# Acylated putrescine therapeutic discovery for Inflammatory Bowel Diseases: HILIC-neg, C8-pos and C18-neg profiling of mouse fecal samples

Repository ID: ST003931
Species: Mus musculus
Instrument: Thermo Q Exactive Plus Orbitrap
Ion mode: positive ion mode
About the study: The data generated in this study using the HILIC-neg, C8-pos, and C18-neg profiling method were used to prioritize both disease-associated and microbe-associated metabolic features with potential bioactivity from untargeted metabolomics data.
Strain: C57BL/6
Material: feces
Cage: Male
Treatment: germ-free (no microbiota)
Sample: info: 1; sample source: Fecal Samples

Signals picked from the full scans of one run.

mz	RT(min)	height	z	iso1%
251.160	0.56	1.5e6	1	11
268.176	0.56	3.3e6	1	13
348.126	0.57	1.5e6	1	14
455.116	0.58	6.2e6	1	17
266.159	0.58	2.9e6	1	11
543.132	0.58	2.3e6	1	21
595.145	0.58	1.6e6	1	21
330.116	0.58	1.4e6	1	12
246.095	0.58	1.1e6	1	10
527.158	0.59	2.1e7	1	20
439.142	0.59	1.7e7	1	18
522.203	0.59	1.1e7	1	20
689.211	0.59	3.2e6	1	27
293.063	0.59	2.2e6	1	10
280.091	0.59	2.1e6	1	10
684.255	0.59	1.9e6	1	28
222.019	0.59	1.4e6	-	-
356.218	0.59	1.2e6	1	19
236.071	0.59	6.8e6	1	11
277.089	0.59	5.0e6	1	10
360.150	0.59	2.8e6	1	14
312.105	0.59	2.1e6	1	15
325.113	0.59	1.9e6	1	14
434.187	0.59	1.5e6	1	19
365.105	0.60	6.3e6	1	14
250.080	0.60	1.2e6	1	11
327.116	0.60	1.2e6	1	14
347.095	0.60	1.5e6	1	14
381.079	0.60	1.4e6	1	15
227.139	0.61	2.5e6	-	-
267.134	0.61	1.6e6	1	15
235.119	0.61	1.1e6	1	13
254.161	0.62	3.7e6	1	12
308.197	0.62	2.5e6	1	16
311.121	0.62	2.2e6	1	13
258.109	0.62	1.8e6	1	10
398.229	0.62	1.1e6	1	20
241.155	0.63	3.8e6	1	13
229.155	0.63	1.4e7	1	13
271.122	0.63	1.3e6	1	14
